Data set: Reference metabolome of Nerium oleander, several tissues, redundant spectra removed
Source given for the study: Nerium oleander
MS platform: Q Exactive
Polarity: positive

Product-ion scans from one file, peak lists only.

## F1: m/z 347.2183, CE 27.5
347.218 999
193.050 82
57.070 48
95.086 34
93.070 33
135.079 32
236.769 26
133.100 25
149.023 25
159.972 22

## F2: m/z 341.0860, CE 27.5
179.033 999

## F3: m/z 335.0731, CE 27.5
335.072 999
153.074 55
101.009 43
172.850 40
147.848 36

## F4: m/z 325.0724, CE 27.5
261.030 999
219.019 309
301.009 279
177.009 164
302.056 130
277.010 110
282.999 99
258.999 73
119.019 70
116.986 63
279.005 61
98.975 59
243.019 55
134.996 45
234.999 45
137.029 37
260.045 36
217.040 35
284.046 27
319.020 21

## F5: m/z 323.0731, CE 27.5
323.073 999
310.045 32
175.114 29
59.060 23

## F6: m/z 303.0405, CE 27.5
261.029 999
262.031 396
219.019 326
177.009 215
220.020 104
98.975 101
119.019 96
116.986 89
178.010 61
243.019 52
134.996 45
137.029 45
217.040 42
279.006 42
280.008 28

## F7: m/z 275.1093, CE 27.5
275.109 999
98.975 12
56.965 9
95.050 9
116.986 9
172.952 9
67.055 8
69.034 7
133.028 7

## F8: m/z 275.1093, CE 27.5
275.109 999
95.060 22
116.986 18
70.066 17
113.059 17
56.965 12
95.049 12
147.044 12
69.034 11
85.029 10
92.087 10
62.909 9
76.975 8

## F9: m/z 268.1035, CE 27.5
136.061 999
268.103 51

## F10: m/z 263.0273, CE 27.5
174.985 999
156.974 766
216.995 542
198.985 193
119.019 43
138.963 38
240.012 33
198.002 25
161.029 23
179.990 23

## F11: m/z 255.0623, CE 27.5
255.062 999
54.810 188
220.312 185
133.543 159
101.404 157
137.041 155
72.893 147
52.649 144
59.804 134
52.627 127

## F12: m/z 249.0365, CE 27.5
249.036 999
127.566 85
178.839 81
174.997 80
155.780 77
77.400 72
67.207 69
58.833 67
67.622 65
50.505 62
56.352 61
57.299 60
54.833 57

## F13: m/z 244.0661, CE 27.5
119.019 999
137.029 605
179.039 342
161.029 168
142.035 162
101.008 104
100.025 91
179.000 90
160.045 83
166.991 77
116.986 67
214.966 64
98.975 62
197.991 58
118.035 57
174.985 53
134.996 47
220.020 45
156.975 39
178.010 38
182.969 33
56.965 28
171.001 27
221.049 27
218.978 23
179.993 22
185.969 22
202.055 22

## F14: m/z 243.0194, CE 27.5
177.009 999
219.019 946
119.019 549
116.986 212
98.975 205
137.029 205
134.996 150
160.045 120
217.040 115
243.019 105
220.021 95
101.008 70
56.965 52
142.035 50
153.008 50
178.055 45
118.982 37
100.972 22
201.008 22
225.008 22
178.010 20

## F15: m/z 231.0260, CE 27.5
88.446 999
92.094 827

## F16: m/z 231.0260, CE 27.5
88.446 999
92.094 827

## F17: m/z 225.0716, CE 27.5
119.019 999
137.029 376
142.035 320
179.039 241
101.008 160
160.045 130
161.029 101
202.055 20

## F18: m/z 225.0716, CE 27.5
119.019 999
137.029 397
142.035 328
179.039 235
101.008 159
160.045 135
161.029 94
176.982 69
158.972 40
202.055 22

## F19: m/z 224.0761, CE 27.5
224.076 999
85.029 908
69.034 591
200.038 574
56.965 568
176.983 534
98.976 451
78.078 429

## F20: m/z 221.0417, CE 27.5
221.041 999
92.093 470
66.982 439
157.198 405
57.897 400

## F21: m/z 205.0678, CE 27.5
205.068 999
131.974 128
113.964 100
72.938 83
149.023 46
122.964 20
90.948 15
80.948 13
163.907 13

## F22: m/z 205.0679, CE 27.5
205.068 999
166.855 20
65.931 16
164.178 16
69.002 14

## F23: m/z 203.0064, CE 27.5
156.974 999
174.985 997
198.001 755
179.990 680
119.019 266
120.020 151
137.029 115
165.979 91
138.963 79
138.030 73
179.040 59
180.041 55
101.008 48
143.036 36
147.969 32
168.983 32
161.980 28
102.010 24
142.034 22
102.055 21

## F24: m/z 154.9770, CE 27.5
138.000 999
150.006 874
149.972 635
138.999 251
89.017 242
131.961 231
126.990 180
141.001 160
149.008 151
69.961 150
128.995 128
119.019 89
121.016 82
101.023 80
142.034 76
144.032 71
71.941 60
125.992 60
137.029 50
90.016 45
100.024 45
139.026 44
98.022 35
129.993 35
143.035 33
56.965 30
117.985 29
120.020 29

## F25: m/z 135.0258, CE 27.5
56.965 999
91.005 599
100.010 518
121.015 431
112.010 151
113.023 103
74.976 76
98.976 66
116.986 63
82.000 53
119.019 42
70.981 38
71.013 36
100.991 35
107.050 35
85.029 33
79.054 32
119.001 32
57.034 31
98.013 26
69.034 25
97.992 23

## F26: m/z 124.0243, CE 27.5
119.019 999
56.965 343
101.008 153
98.013 102
101.025 90
100.024 68
118.035 54
121.015 47
95.013 42
91.005 36
96.044 33
92.087 20

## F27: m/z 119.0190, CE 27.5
119.019 999
101.025 362
101.009 170
83.015 74
100.024 33
58.998 25
56.965 21
59.999 20
68.952 17
102.022 16
84.895 15
89.971 14
115.027 14
61.941 12

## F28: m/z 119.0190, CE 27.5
119.019 999
101.025 382
101.008 63
100.024 60
116.944 34
56.965 33
59.999 31
98.976 31
107.939 31

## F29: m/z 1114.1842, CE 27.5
163.038 999
252.979 564
377.981 413
135.044 322
762.106 272
145.028 229
251.970 219
275.970 155
223.976 139
234.967 132
600.074 131
349.986 127
570.043 124
117.034 123
89.039 121
269.980 105
426.023 104
409.018 100
235.977 95
408.013 82
250.984 75
121.028 73
555.077 57
205.965 56
780.111 52
343.998 51
760.091 50
295.061 42

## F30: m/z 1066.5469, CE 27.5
184.073 999
86.097 443
125.000 351
1066.546 244
98.984 80
104.107 40

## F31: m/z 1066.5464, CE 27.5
184.073 999
86.097 444
125.000 356
1066.546 248
98.984 84
104.107 49

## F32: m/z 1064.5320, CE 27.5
184.073 999
86.097 429
125.000 351
1064.530 183
98.984 90
104.107 34

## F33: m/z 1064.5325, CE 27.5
184.073 999
86.097 464
125.000 350
1064.531 248
98.984 72
104.107 47

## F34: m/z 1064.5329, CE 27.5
184.073 999
86.097 474
125.000 354
1064.529 192
98.984 96
104.107 45

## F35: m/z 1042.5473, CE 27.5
184.073 999
86.097 455
125.000 359
1042.547 240
98.984 73
104.107 46
